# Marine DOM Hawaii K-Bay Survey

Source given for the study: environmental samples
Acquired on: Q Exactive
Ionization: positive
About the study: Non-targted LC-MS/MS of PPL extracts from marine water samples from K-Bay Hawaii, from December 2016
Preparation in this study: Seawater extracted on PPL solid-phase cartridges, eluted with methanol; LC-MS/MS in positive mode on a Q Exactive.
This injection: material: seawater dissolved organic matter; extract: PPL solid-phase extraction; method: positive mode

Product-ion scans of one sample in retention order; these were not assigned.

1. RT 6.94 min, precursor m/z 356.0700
90.9767, 100 / 220.9349, 97
288.9220, 42 / 124.0871, 4
241.8830, 4

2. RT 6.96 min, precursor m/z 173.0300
150.0143, 100 / 122.0193, 57
132.0036, 18 / 99.0034, 10
151.0180, 4 / 173.0302, 4
97.0077, 3 / 100.1121, 2
104.0087, 2 / 145.0353, 1
123.0229, 1 / 148.9770, 1
128.1437, 1 / 133.0072, 1

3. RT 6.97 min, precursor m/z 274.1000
182.9902, 100 / 166.9951, 96
251.0889, 66 / 210.9507, 54
228.9613, 36 / 173.0059, 29
84.9598, 17 / 232.9288, 16
252.0907, 15 / 168.9748, 14
246.9435, 13 / 250.9393, 6
183.9899, 6 / 251.1135, 5
167.9971, 4 / 253.8490, 3
208.9569, 3 / 186.9243, 2

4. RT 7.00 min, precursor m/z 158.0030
125.0026, 100 / 97.0077, 41
106.9920, 38 / 128.9508, 8
78.9973, 7 / 146.9613, 6
135.9454, 4 / 148.0186, 3
153.9560, 3 / 90.9769, 2
90.9478, 2 / 125.9612, 2
126.0060, 2 / 158.0031, 2
130.0078, 2 / 120.0238, 1
88.9687, 1 / 107.9505, 1

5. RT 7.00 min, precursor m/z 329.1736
329.1718, 100 / 207.1235, 57
90.9768, 37 / 124.0870, 35
165.1135, 30 / 220.9347, 11
148.0868, 8 / 136.0873, 7
187.0258, 6 / 166.0986, 5
117.1152, 5 / 157.0703, 5
78.9418, 4

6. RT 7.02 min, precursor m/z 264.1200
173.0059, 100 / 241.1046, 68
264.1221, 47 / 154.9949, 18
242.1057, 15 / 174.0049, 7
128.9537, 7 / 246.1107, 7
223.0943, 5 / 157.0101, 5
205.1230, 5 / 196.0217, 4
191.1065, 4 / 173.1327, 3
104.9819, 3

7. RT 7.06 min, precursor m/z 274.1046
166.9953, 100 / 182.9903, 96
251.0891, 73 / 210.9509, 49
228.9616, 35 / 173.0057, 27
84.9598, 16 / 232.9278, 14
252.0907, 13 / 168.9744, 11
274.1049, 11 / 167.9951, 5
183.9908, 5 / 250.9377, 5
233.9658, 4 / 246.9439, 4
229.0302, 3 / 175.1480, 3
186.9845, 3 / 78.9696, 2
232.1591, 2 / 177.9326, 2
108.1465, 2 / 91.8938, 2

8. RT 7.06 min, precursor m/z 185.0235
84.9599, 100 / 163.1150, 32
102.9704, 26 / 162.0076, 22
93.0366, 19 / 79.0213, 17
143.9971, 14 / 120.9810, 13
117.9798, 13 / 95.0161, 10
116.9718, 9 / 145.1042, 8
134.0126, 6 / 75.0264, 5
163.0028, 5 / 125.9863, 4
132.9668, 4 / 107.0524, 4
161.9696, 3 / 114.9562, 3
135.0076, 2 / 116.9971, 2
81.0006, 2 / 124.0870, 2
115.9642, 1 / 181.0130, 1
180.0181, 1 / 97.9914, 1
77.0057, 1 / 98.9866, 1
107.0856, 1 / 123.1170, 1

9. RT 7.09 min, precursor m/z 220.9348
174.9851, 100 / 90.9767, 71
198.0009, 48 / 119.0492, 31
178.1225, 31 / 163.0388, 18
135.0440, 11 / 91.0542, 9
175.9843, 6 / 163.0752, 6
156.9744, 5 / 199.0008, 5
137.0597, 2 / 179.9903, 2
121.1010, 2 / 109.1015, 2
203.1427, 2 / 95.0851, 1
175.1494, 1 / 91.9801, 1
93.0700, 1 / 139.8894, 1
87.0445, 1

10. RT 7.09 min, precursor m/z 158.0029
125.0026, 100 / 97.0077, 41
106.9920, 37 / 78.9972, 7
128.9507, 7 / 146.9613, 6
135.9453, 4 / 148.0185, 3
153.9560, 3 / 90.9768, 2
125.9610, 2 / 126.0062, 2
130.0080, 2 / 90.9477, 2
158.0030, 2 / 120.0237, 1
88.9684, 1 / 107.9506, 1

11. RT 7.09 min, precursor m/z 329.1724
329.1719, 100 / 207.1242, 19
90.9767, 11 / 124.0867, 11
165.1133, 9 / 220.9340, 3
166.0971, 3 / 148.0863, 2
265.9022, 2 / 95.0088, 2
325.3242, 2

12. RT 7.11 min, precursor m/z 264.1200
173.0058, 100 / 241.1048, 89
264.1207, 41 / 154.9953, 14
242.1071, 13 / 246.1102, 6
157.0108, 5 / 95.0857, 5
128.9534, 4 / 247.1692, 4
223.0934, 4 / 174.0056, 4
205.1215, 3 / 114.8416, 3
